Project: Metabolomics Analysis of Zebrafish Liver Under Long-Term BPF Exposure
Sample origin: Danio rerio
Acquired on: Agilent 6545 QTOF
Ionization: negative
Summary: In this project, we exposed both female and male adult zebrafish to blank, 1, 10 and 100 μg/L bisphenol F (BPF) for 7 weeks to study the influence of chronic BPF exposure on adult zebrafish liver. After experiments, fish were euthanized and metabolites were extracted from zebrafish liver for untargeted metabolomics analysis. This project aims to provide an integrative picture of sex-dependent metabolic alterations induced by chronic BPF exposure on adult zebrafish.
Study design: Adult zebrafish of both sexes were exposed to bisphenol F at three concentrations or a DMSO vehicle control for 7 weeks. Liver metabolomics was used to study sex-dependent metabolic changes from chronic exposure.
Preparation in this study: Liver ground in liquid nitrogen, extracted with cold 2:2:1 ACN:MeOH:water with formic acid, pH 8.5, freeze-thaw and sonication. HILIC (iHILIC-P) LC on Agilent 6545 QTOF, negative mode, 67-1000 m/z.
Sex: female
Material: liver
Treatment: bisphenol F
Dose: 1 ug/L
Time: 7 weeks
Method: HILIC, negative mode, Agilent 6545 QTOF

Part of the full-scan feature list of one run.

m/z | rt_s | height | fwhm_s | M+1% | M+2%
144.0 | 275 | 1.0e3 | 6 | - | -
203.0 | 275 | 5.4e2 | 6 | - | -
179.1 | 276 | 4.4e3 | 6 | - | -
146.0 | 276 | 3.4e3 | 7 | - | -
138.0 | 276 | 6.5e2 | 5 | - | -
151.0 | 277 | 1.7e3 | 9 | - | -
148.0 | 277 | 1.4e3 | 7 | - | -
187.1 | 278 | 1.8e3 | 6 | - | -
203.1 | 278 | 1.3e3 | 8 | - | -
99.0 | 279 | 5.5e2 | 13 | - | -
195.0 | 279 | 4.9e2 | 4 | - | -
202.1 | 282 | 2.6e3 | 10 | - | -
142.9 | 282 | 1.3e3 | 8 | - | -
330.9 | 282 | 6.1e2 | 8 | - | -
272.9 | 283 | 4.9e3 | 9 | 8 | -
254.9 | 283 | 4.2e3 | 9 | 10 | 7
140.9 | 283 | 1.5e3 | 8 | - | -
80.9 | 284 | 1.1e4 | 9 | - | -
78.9 | 284 | 1.0e4 | 8 | - | -
270.9 | 284 | 5.1e3 | 10 | 9 | -
169.9 | 284 | 4.8e2 | 6 | - | -
252.9 | 285 | 4.1e3 | 9 | 11 | -
332.9 | 285 | 8.0e2 | 8 | - | -
171.0 | 289 | 8.4e2 | 15 | - | -
366.1 | 289 | 8.4e2 | 9 | - | -
146.1 | 289 | 7.6e2 | 6 | - | -
211.0 | 290 | 2.2e3 | 4 | - | -
153.0 | 290 | 1.0e3 | 5 | - | -
173.0 | 291 | 3.2e3 | 7 | 11 | 8
255.2 | 291 | 1.0e3 | 99 | - | -
116.9 | 291 | 8.0e2 | 11 | - | -
209.0 | 291 | 7.1e2 | 4 | - | -
154.9 | 292 | 5.5e2 | 7 | - | -
232.9 | 292 | 5.0e2 | 9 | - | -
336.9 | 292 | 5.0e2 | 8 | - | -
105.0 | 293 | 5.8e2 | 8 | - | -
116.1 | 295 | 4.9e3 | 9 | - | -
171.1 | 295 | 8.7e2 | 5 | - | -
123.9 | 295 | 7.9e2 | 21 | - | -
125.9 | 295 | 6.3e2 | 18 | - | -
286.9 | 296 | 4.9e2 | 19 | - | -
208.9 | 297 | 4.3e3 | 16 | 11 | -
246.1 | 298 | 9.7e2 | 10 | - | -
114.1 | 299 | 7.8e3 | 9 | 6 | -
229.0 | 299 | 3.1e3 | 16 | - | -
195.8 | 299 | 1.6e3 | 8 | - | -
199.8 | 299 | 9.6e2 | 8 | - | -
175.1 | 299 | 9.3e2 | 7 | - | -
97.0 | 300 | 1.9e4 | 8 | - | -
227.0 | 300 | 9.7e3 | 16 | 7 | -
99.0 | 300 | 5.9e3 | 8 | - | -
173.0 | 300 | 5.4e3 | 5 | - | -
197.8 | 300 | 2.1e3 | 8 | - | -
212.0 | 300 | 2.0e3 | 5 | - | -
282.1 | 300 | 1.3e3 | 9 | - | -
134.9 | 300 | 1.0e3 | 8 | - | -
132.9 | 300 | 9.8e2 | 8 | - | -
226.0 | 300 | 6.5e2 | 16 | - | -
131.0 | 300 | 4.9e2 | 15 | - | -
111.0 | 300 | 4.7e2 | 18 | - | -
134.9 | 301 | 1.2e3 | 8 | - | -
113.0 | 301 | 8.0e2 | 19 | - | -
318.1 | 301 | 6.1e2 | 8 | - | -
132.0 | 301 | 5.2e2 | 7 | - | -
212.0 | 302 | 2.4e3 | 7 | - | -
149.0 | 302 | 1.1e3 | 8 | - | -
179.1 | 304 | 2.0e3 | 9 | - | -
346.9 | 304 | 6.8e2 | 16 | - | -
215.0 | 304 | 6.7e2 | 10 | - | -
138.0 | 305 | 1.9e3 | 11 | - | -
348.9 | 305 | 6.0e2 | 15 | - | -
135.0 | 307 | 5.7e3 | 9 | - | -
309.0 | 309 | 5.0e2 | 10 | - | -
191.0 | 310 | 4.2e3 | 33 | 8 | -
129.0 | 310 | 2.5e3 | 30 | - | -
173.0 | 312 | 7.4e3 | 26 | 7 | -
194.9 | 312 | 1.4e3 | 31 | - | -
220.1 | 312 | 6.9e2 | 10 | - | -
89.0 | 312 | 5.9e2 | 24 | - | -
184.1 | 312 | 5.2e2 | 66 | - | -
310.1 | 314 | 1.2e3 | 8 | 27 | -
173.0 | 315 | 4.4e3 | 24 | 13 | 8
132.0 | 315 | 1.2e3 | 8 | - | -
131.0 | 316 | 6.3e2 | 7 | - | -
232.9 | 316 | 6.2e2 | 22 | - | -
88.0 | 316 | 5.9e2 | 7 | - | -
116.9 | 317 | 9.7e2 | 53 | - | -
154.9 | 317 | 8.3e2 | 24 | - | -
95.0 | 318 | 1.3e4 | 108 | - | -
339.9 | 319 | 5.3e2 | 91 | - | -
180.1 | 321 | 2.3e3 | 9 | - | -
354.0 | 321 | 9.0e2 | 8 | - | -
89.0 | 321 | 5.0e2 | 8 | - | -
337.9 | 322 | 1.4e3 | 92 | 21 | -
222.1 | 322 | 4.9e2 | 6 | - | -
165.0 | 323 | 7.6e3 | 9 | - | -
280.1 | 326 | 3.4e3 | 7 | 12 | -
135.0 | 328 | 3.0e4 | 8 | 4 | -
327.1 | 328 | 2.0e3 | 8 | - | -
127.1 | 328 | 1.9e3 | 8 | - | -
309.0 | 328 | 1.4e3 | 8 | - | -
335.0 | 328 | 6.4e2 | 6 | - | -
239.0 | 329 | 7.4e2 | 8 | - | -
191.1 | 330 | 7.5e2 | 8 | - | -
303.1 | 331 | 7.2e2 | 5 | - | -
102.1 | 332 | 2.1e3 | 8 | - | -
185.0 | 332 | 6.6e2 | 8 | - | -
167.0 | 333 | 1.2e4 | 8 | 5 | -
335.1 | 333 | 3.0e3 | 7 | 13 | -
154.0 | 334 | 9.1e2 | 9 | - | -
101.0 | 337 | 1.1e3 | 6 | - | -
402.0 | 338 | 5.1e2 | 14 | - | -
203.1 | 339 | 4.0e5 | 11 | 5 | 1
415.1 | 339 | 2.9e4 | 7 | 13 | 2
414.1 | 339 | 5.6e3 | 7 | - | -
99.0 | 339 | 3.8e3 | 13 | - | -
171.0 | 339 | 2.6e3 | 12 | - | -
390.1 | 339 | 1.9e3 | 10 | - | -
487.1 | 339 | 1.7e3 | 9 | 20 | -
429.1 | 339 | 7.7e2 | 7 | - | -
385.0 | 339 | 6.9e2 | 14 | - | -
188.0 | 339 | 5.0e2 | 10 | - | -
391.1 | 340 | 9.6e3 | 9 | 14 | 3
104.0 | 340 | 6.3e3 | 35 | - | -
403.0 | 340 | 2.0e3 | 14 | 20 | -
407.1 | 340 | 1.5e3 | 9 | - | -
307.0 | 340 | 8.4e2 | 12 | - | -
85.0 | 340 | 5.3e2 | 10 | - | -
113.0 | 341 | 1.6e3 | 11 | - | -
185.0 | 341 | 6.7e2 | 14 | - | -
383.1 | 342 | 3.2e3 | 13 | - | -
174.0 | 343 | 1.2e3 | 7 | - | -
210.0 | 343 | 7.0e2 | 10 | - | -
395.1 | 345 | 4.3e3 | 18 | 15 | -
455.1 | 347 | 4.7e2 | 8 | - | -
245.0 | 348 | 7.7e3 | 8 | 6 | -
248.1 | 348 | 5.9e2 | 7 | - | -
143.0 | 350 | 1.8e3 | 20 | - | -
784.2 | 350 | 1.5e3 | 9 | 31 | -
361.0 | 350 | 8.7e2 | 17 | - | -
209.0 | 351 | 1.1e3 | 51 | - | -
227.0 | 351 | 1.1e3 | 14 | - | -
173.0 | 351 | 8.5e2 | 15 | - | -
101.0 | 352 | 2.7e3 | 10 | - | -
147.0 | 352 | 2.0e3 | 56 | - | -
85.0 | 352 | 6.9e2 | 14 | - | -
217.0 | 353 | 9.4e2 | 13 | - | -
353.1 | 353 | 7.4e2 | 9 | - | -
236.1 | 353 | 5.9e2 | 7 | - | -
225.1 | 353 | 5.4e2 | 12 | - | -
179.1 | 354 | 2.2e4 | 9 | 5 | -
195.1 | 354 | 7.0e3 | 9 | 8 | -
359.1 | 354 | 6.4e3 | 8 | 12 | -
71.0 | 354 | 3.5e3 | 13 | - | -
161.0 | 354 | 3.3e3 | 11 | - | -
242.1 | 354 | 5.6e2 | 10 | - | -
107.0 | 354 | 4.9e2 | 6 | - | -
89.0 | 355 | 1.4e4 | 11 | 3 | -
119.0 | 355 | 6.4e3 | 13 | 6 | -
367.1 | 355 | 3.5e3 | 10 | 14 | -
113.0 | 355 | 3.4e3 | 11 | - | -
101.0 | 355 | 2.7e3 | 8 | - | -
215.0 | 355 | 2.5e3 | 14 | - | -
143.0 | 355 | 1.8e3 | 9 | - | -
547.2 | 355 | 1.1e3 | 9 | - | -
149.0 | 355 | 8.1e2 | 11 | - | -
283.0 | 355 | 8.0e2 | 14 | - | -
366.1 | 355 | 7.8e2 | 10 | - | -
131.0 | 356 | 8.7e2 | 14 | - | -
165.0 | 358 | 7.1e3 | 7 | - | -
298.1 | 359 | 3.0e4 | 6 | 8 | -
174.0 | 359 | 2.2e3 | 14 | - | -
310.1 | 359 | 1.6e3 | 6 | 27 | -
118.1 | 360 | 4.3e4 | 7 | 4 | -
173.0 | 360 | 2.2e3 | 18 | - | -
74.0 | 360 | 1.1e3 | 7 | - | -
128.0 | 360 | 6.8e2 | 7 | - | -
160.1 | 360 | 5.6e2 | 5 | - | -
292.0 | 360 | 5.2e2 | 6 | - | -
310.1 | 361 | 3.7e3 | 6 | 12 | -
292.1 | 361 | 2.0e3 | 6 | - | -
124.0 | 361 | 1.7e3 | 5 | - | -
130.1 | 363 | 1.6e4 | 7 | 4 | -
304.1 | 363 | 9.0e2 | 5 | - | -
88.0 | 364 | 2.8e4 | 8 | 3 | -
87.0 | 364 | 1.9e3 | 11 | - | -
175.0 | 365 | 1.7e5 | 7 | 4 | 1
115.0 | 365 | 2.3e3 | 8 | - | -
351.1 | 366 | 7.5e3 | 6 | 11 | -
146.0 | 366 | 5.3e2 | 10 | - | -
124.0 | 367 | 3.2e5 | 4 | - | -
300.0 | 367 | 6.2e3 | 12 | 10 | 4
359.0 | 368 | 3.8e3 | 6 | 13 | -
358.0 | 368 | 1.0e3 | 6 | - | -
749.1 | 370 | 7.1e2 | 14 | - | -
374.0 | 370 | 5.6e2 | 6 | - | -
124.0 | 371 | 4.7e5 | 5 | 2 | 3
249.0 | 371 | 3.9e4 | 8 | 5 | 6
80.0 | 371 | 1.1e4 | 9 | 5 | 6
499.1 | 371 | 3.0e3 | 8 | - | -
